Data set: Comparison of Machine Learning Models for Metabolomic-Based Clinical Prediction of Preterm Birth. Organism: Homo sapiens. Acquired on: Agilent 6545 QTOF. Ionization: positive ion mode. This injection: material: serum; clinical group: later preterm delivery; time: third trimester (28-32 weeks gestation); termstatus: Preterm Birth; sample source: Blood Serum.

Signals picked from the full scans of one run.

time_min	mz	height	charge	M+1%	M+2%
8.68	269.172	5.5e3	1	13	-
8.70	311.183	2.1e5	1	10	1
8.70	289.201	7.7e3	1	14	-
8.72	383.241	9.8e4	1	14	1
8.76	309.160	2.9e4	1	14	-
8.79	621.417	5.9e3	1	26	-
8.79	329.229	4.9e3	1	15	-
8.81	398.241	5.9e3	1	16	-
8.81	391.210	3.0e5	1	17	2
8.84	412.321	2.0e5	1	24	2
8.85	172.169	5.4e3	-	-	-
8.86	409.175	1.5e5	1	13	1
8.86	387.193	2.5e4	1	13	2
8.86	339.213	5.1e3	1	15	-
8.86	194.118	5.2e3	1	10	-
8.95	323.146	5.2e3	1	16	-
8.96	497.271	6.6e3	1	21	-
8.96	425.214	1.6e4	1	13	3
8.99	415.212	7.0e4	1	16	2
8.99	432.238	5.3e4	1	17	2
9.00	437.194	4.4e5	1	24	2
9.00	453.167	1.2e4	1	18	6
9.00	851.396	8.9e3	1	42	11
9.00	234.149	5.6e3	1	12	-
9.00	460.269	9.5e3	1	22	4
9.04	563.375	5.0e3	1	23	-
9.06	176.143	6.7e3	1	11	-
9.07	270.150	1.9e5	1	12	1
9.09	236.165	5.8e5	1	13	1
9.12	519.349	5.6e3	1	23	5
9.12	190.159	2.3e4	-	-	-
9.20	475.323	5.5e3	-	-	-
9.21	517.173	7.3e4	1	14	2
9.22	467.261	5.9e4	1	15	2
9.22	337.234	8.6e3	1	15	-
9.22	445.279	6.5e3	1	21	-
9.23	437.193	1.1e4	-	-	-
9.28	249.183	1.9e5	1	10	1
9.28	227.201	1.1e4	1	12	-
9.30	335.183	9.0e4	1	11	1
9.39	253.141	5.7e4	1	7	1
9.39	437.193	1.8e4	1	19	3
9.44	276.196	1.6e5	1	12	1
9.44	219.115	5.9e3	2	30	-
9.48	665.443	5.0e3	1	28	7
9.52	346.133	8.1e3	1	14	61
9.52	368.115	7.7e3	1	14	54
9.52	359.218	6.4e3	1	14	-
9.55	520.340	5.0e4	1	18	2
9.55	542.321	1.6e4	1	18	-
9.55	279.647	5.9e3	2	30	-
9.58	621.417	5.4e3	-	-	-
9.59	544.339	7.5e3	1	23	5
9.65	453.245	7.3e3	1	19	-
9.65	478.292	7.0e3	1	21	-
9.66	577.391	6.5e3	1	25	-
9.67	502.292	5.0e3	1	23	-
9.69	525.303	5.3e4	1	20	2
9.71	590.321	7.2e3	1	23	5
9.71	568.338	1.1e4	1	20	4
9.72	542.322	3.8e5	1	25	-
9.72	279.647	2.6e4	2	24	-
9.72	520.341	4.7e5	1	26	3
9.72	539.313	7.7e3	2	54	-
9.73	104.107	6.3e3	1	5	-
9.74	544.339	1.0e5	1	21	2
9.75	566.322	6.9e4	1	21	-
9.76	291.647	5.6e3	2	28	-
9.76	453.245	7.2e3	1	18	-
9.78	241.178	3.0e4	1	8	-
9.81	533.365	5.0e3	1	26	-
9.91	496.340	3.4e4	1	17	2
9.92	518.321	9.6e3	1	20	-
9.95	310.157	5.2e4	1	12	23
9.97	291.196	1.8e5	1	14	1
9.97	276.160	5.9e4	1	10	-
9.98	347.183	6.8e4	1	13	2
9.98	325.200	1.6e4	1	14	-
10.02	490.311	5.0e3	-	-	-
10.03	539.318	5.2e3	1	24	-
10.03	454.292	1.1e4	1	18	3
10.07	679.459	5.5e3	1	28	6
10.12	496.341	3.8e5	1	23	2
10.12	518.322	3.0e5	1	22	2
10.13	267.647	2.2e4	2	24	-
10.13	991.670	6.7e3	1	40	8
10.13	515.313	5.7e3	2	50	-
10.13	104.107	5.5e3	-	-	-
10.15	568.337	1.5e4	1	22	3
10.15	546.355	1.9e4	1	21	4
10.16	289.154	1.5e4	1	10	-
10.36	235.170	3.5e4	1	11	1
10.37	331.187	9.2e3	1	16	-
10.37	309.206	3.4e4	1	12	2
10.37	194.593	6.2e3	2	19	-
10.40	548.378	7.8e3	1	25	4
10.40	531.352	6.5e3	1	23	12
10.41	553.335	1.3e5	1	22	2
10.43	269.209	3.0e4	1	10	1
10.45	313.235	2.3e4	1	10	-
10.45	522.355	5.5e4	1	19	2
10.45	401.287	6.1e3	1	21	-
10.45	280.655	5.4e3	2	30	-
10.46	544.337	1.8e4	1	20	4
10.46	357.261	1.2e4	1	15	-
10.49	481.277	7.2e4	1	17	2
10.49	476.321	6.4e3	1	19	-
10.62	365.135	7.1e3	1	18	-
10.66	277.179	1.3e4	1	13	2
10.66	421.232	9.3e3	1	13	-
10.79	90.507	5.3e3	-	-	-
10.81	281.172	5.5e3	1	13	-
10.88	379.187	9.5e3	1	18	4
10.89	291.229	3.5e4	1	13	1
10.94	301.141	1.5e5	1	11	1
10.94	149.024	7.3e3	1	9	-
10.94	279.159	6.0e3	-	-	-
10.94	579.292	5.0e3	1	28	7
11.01	331.188	2.1e4	1	13	-
11.02	379.187	9.0e3	1	18	4
11.06	349.177	1.3e4	1	16	4
11.08	327.229	1.1e4	1	14	-
11.46	327.229	6.4e3	1	15	-
11.46	479.260	5.4e3	1	19	-
11.47	723.428	2.9e4	1	30	5
11.58	368.424	5.3e3	-	-	-
11.78	309.203	6.6e3	1	14	-
12.04	437.287	4.9e4	1	16	2
12.04	459.269	6.8e3	1	24	5
12.04	367.189	6.7e3	1	16	32
12.12	144.982	4.9e3	-	-	-
12.23	494.565	6.7e3	1	30	-
12.24	314.269	1.1e4	1	15	-
12.36	361.167	1.7e4	1	15	27
12.43	184.986	6.6e3	1	6	41
12.47	337.167	1.4e4	1	15	28
12.52	522.597	1.8e4	1	30	-
12.60	184.986	5.9e3	-	-	-
12.85	550.628	2.2e4	1	28	4
12.96	561.412	1.2e4	1	25	-
12.97	563.428	8.0e4	1	25	3
12.97	585.410	2.1e4	1	24	4
13.12	491.370	5.6e3	1	26	-
13.12	563.428	3.2e4	1	23	3
13.12	585.410	9.4e3	1	23	5
14.07	617.474	7.3e3	1	30	7
14.09	423.251	1.2e4	1	16	28
14.55	585.269	6.5e3	1	26	-
14.73	243.884	6.2e3	1	13	-
14.74	69.994	6.1e3	-	-	-
14.75	143.959	1.4e4	1	3	-
14.75	186.981	1.1e4	-	-	-
14.75	91.504	6.9e3	-	-	-
14.75	99.969	6.1e3	-	-	-
14.75	184.986	3.3e4	-	-	-
14.75	90.507	1.6e4	-	-	-
14.75	98.962	1.5e4	-	-	-
14.76	100.956	5.1e3	-	-	-
14.92	619.490	5.1e3	1	32	7
